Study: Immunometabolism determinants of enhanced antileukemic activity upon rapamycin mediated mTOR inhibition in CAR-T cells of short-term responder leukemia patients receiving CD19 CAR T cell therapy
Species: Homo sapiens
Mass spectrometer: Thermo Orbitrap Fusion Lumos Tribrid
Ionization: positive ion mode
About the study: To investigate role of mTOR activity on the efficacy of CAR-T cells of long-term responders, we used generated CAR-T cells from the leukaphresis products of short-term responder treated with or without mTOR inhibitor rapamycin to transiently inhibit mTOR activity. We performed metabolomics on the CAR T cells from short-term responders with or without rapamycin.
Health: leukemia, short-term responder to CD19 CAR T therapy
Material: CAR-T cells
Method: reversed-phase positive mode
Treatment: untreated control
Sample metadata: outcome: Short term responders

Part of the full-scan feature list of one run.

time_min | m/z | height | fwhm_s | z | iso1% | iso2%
15.69 | 432.259 | 1.6e6 | 88 | - | - | -
15.69 | 448.291 | 1.6e6 | 75 | - | - | -
15.69 | 426.270 | 1.5e6 | 11 | 1 | 46 | -
15.69 | 480.426 | 1.5e6 | 5 | - | - | -
15.69 | 461.361 | 1.2e6 | 8 | - | - | -
15.69 | 195.102 | 1.2e6 | 65 | - | - | -
15.69 | 462.270 | 1.1e6 | 8 | - | - | -
15.69 | 346.186 | 8.8e5 | 63 | - | - | -
15.69 | 372.238 | 8.6e5 | 59 | - | - | -
15.69 | 301.165 | 7.9e5 | 107 | - | - | -
15.69 | 413.178 | 7.9e5 | 9 | - | - | -
15.69 | 214.253 | 7.6e5 | 99 | - | - | -
15.69 | 137.132 | 7.5e5 | 5 | - | - | -
15.69 | 515.282 | 7.2e5 | 7 | - | - | -
15.69 | 506.332 | 7.0e5 | 29 | - | - | -
15.69 | 515.246 | 6.9e5 | 8 | - | - | -
15.69 | 478.265 | 6.9e5 | 12 | - | - | -
15.69 | 179.143 | 6.4e5 | 44 | - | - | -
15.69 | 445.241 | 5.9e5 | 4 | - | - | -
15.69 | 471.258 | 4.9e5 | 3 | - | - | -
15.70 | 410.275 | 1.5e6 | 53 | 1 | 40 | -
15.70 | 457.350 | 1.4e6 | 4 | - | - | -
15.70 | 125.060 | 1.3e6 | 145 | - | - | -
15.70 | 253.180 | 1.2e6 | 122 | - | - | -
15.70 | 436.400 | 1.2e6 | 8 | - | - | -
15.70 | 382.244 | 1.2e6 | 58 | - | - | -
15.70 | 239.149 | 9.3e5 | 27 | - | - | -
15.70 | 413.324 | 8.9e5 | 4 | - | - | -
15.70 | 413.216 | 8.2e5 | 28 | - | - | -
15.70 | 307.153 | 6.1e5 | 11 | - | - | -
15.70 | 279.120 | 5.6e5 | 3 | - | - | -
15.71 | 195.123 | 2.0e6 | 19 | - | - | -
15.71 | 478.301 | 1.5e6 | 73 | - | - | -
15.71 | 416.265 | 1.0e6 | 88 | - | - | -
15.71 | 451.379 | 7.9e5 | 7 | - | - | -
15.71 | 111.044 | 5.9e5 | 4 | - | - | -
15.71 | 538.322 | 5.5e5 | 6 | - | - | -
15.73 | 364.342 | 1.5e6 | 5 | 1 | 38 | -
15.73 | 391.342 | 1.2e6 | 7 | - | - | -
15.73 | 484.436 | 1.0e6 | 11 | - | - | -
15.73 | 157.086 | 8.5e5 | 94 | - | - | -
15.73 | 347.225 | 8.0e5 | 7 | - | - | -
15.73 | 761.587 | 7.8e5 | 23 | - | - | -
15.73 | 372.274 | 7.1e5 | 20 | - | - | -
15.73 | 374.290 | 6.1e5 | 14 | - | - | -
15.73 | 575.304 | 5.7e5 | 6 | - | - | -
15.74 | 456.405 | 1.3e6 | 8 | - | - | -
15.74 | 492.317 | 6.9e5 | 27 | - | - | -
15.74 | 161.096 | 5.8e5 | 3 | - | - | -
15.75 | 285.132 | 5.7e5 | 6 | - | - | -
15.76 | 520.139 | 2.2e6 | 4 | - | - | -
15.76 | 559.131 | 2.0e6 | 4 | 1 | 44 | -
15.76 | 281.051 | 1.8e6 | 4 | - | - | -
15.76 | 322.078 | 1.5e6 | 3 | - | - | -
15.76 | 224.063 | 1.5e6 | 3 | - | - | -
15.76 | 308.026 | 1.4e6 | 4 | - | - | -
15.76 | 521.137 | 1.3e6 | 3 | - | - | -
15.76 | 239.164 | 1.3e6 | 59 | - | - | -
15.76 | 373.080 | 1.1e6 | 4 | - | - | -
15.76 | 465.394 | 9.7e5 | 6 | - | - | -
15.76 | 383.243 | 8.6e5 | 14 | - | - | -
15.76 | 225.061 | 7.9e5 | 2 | - | - | -
15.76 | 161.132 | 6.8e5 | 16 | - | - | -
15.76 | 510.452 | 5.9e5 | 7 | - | - | -
15.77 | 299.062 | 2.1e6 | 5 | - | - | -
15.77 | 503.108 | 1.3e6 | 5 | - | - | -
15.77 | 766.538 | 1.1e6 | 58 | - | - | -
15.77 | 550.323 | 8.6e5 | 34 | - | - | -
15.77 | 249.059 | 8.3e5 | 3 | - | - | -
15.77 | 286.201 | 8.2e5 | 39 | - | - | -
15.77 | 504.107 | 7.3e5 | 3 | - | - | -
15.77 | 482.422 | 7.0e5 | 12 | - | - | -
15.77 | 123.102 | 5.7e5 | 4 | - | - | -
15.77 | 316.248 | 4.6e5 | 7 | - | - | -
15.78 | 458.275 | 5.5e5 | 5 | - | - | -
15.78 | 393.266 | 4.9e5 | 5 | - | - | -
15.79 | 854.231 | 7.1e5 | 3 | - | - | -
15.80 | 374.254 | 1.6e6 | 50 | - | - | -
15.80 | 122.091 | 8.0e5 | 9 | - | - | -
15.80 | 149.132 | 6.6e5 | 104 | - | - | -
15.80 | 436.290 | 5.5e5 | 5 | - | - | -
15.81 | 136.112 | 1.7e6 | 105 | - | - | -
15.81 | 102.128 | 1.5e6 | 81 | - | - | -
15.81 | 353.234 | 1.1e6 | 58 | - | - | -
15.81 | 430.280 | 8.2e5 | 77 | - | - | -
15.81 | 556.457 | 6.6e5 | 7 | - | - | -
15.81 | 354.285 | 6.6e5 | 10 | - | - | -
15.81 | 557.294 | 6.1e5 | 5 | - | - | -
15.81 | 384.347 | 4.8e5 | 6 | - | - | -
15.82 | 418.280 | 1.1e6 | 66 | - | - | -
15.82 | 279.232 | 6.3e5 | 19 | - | - | -
15.82 | 649.429 | 4.8e5 | 6 | - | - | -
15.83 | 748.527 | 1.1e6 | 29 | - | - | -
15.83 | 404.228 | 1.1e6 | 59 | - | - | -
15.83 | 422.239 | 9.6e5 | 101 | - | - | -
15.83 | 528.462 | 7.1e5 | 9 | - | - | -
15.83 | 213.149 | 6.9e5 | 47 | - | - | -
15.83 | 488.286 | 6.2e5 | 11 | - | - | -
15.83 | 226.180 | 6.2e5 | 9 | - | - | -
15.83 | 524.307 | 5.1e5 | 5 | - | - | -
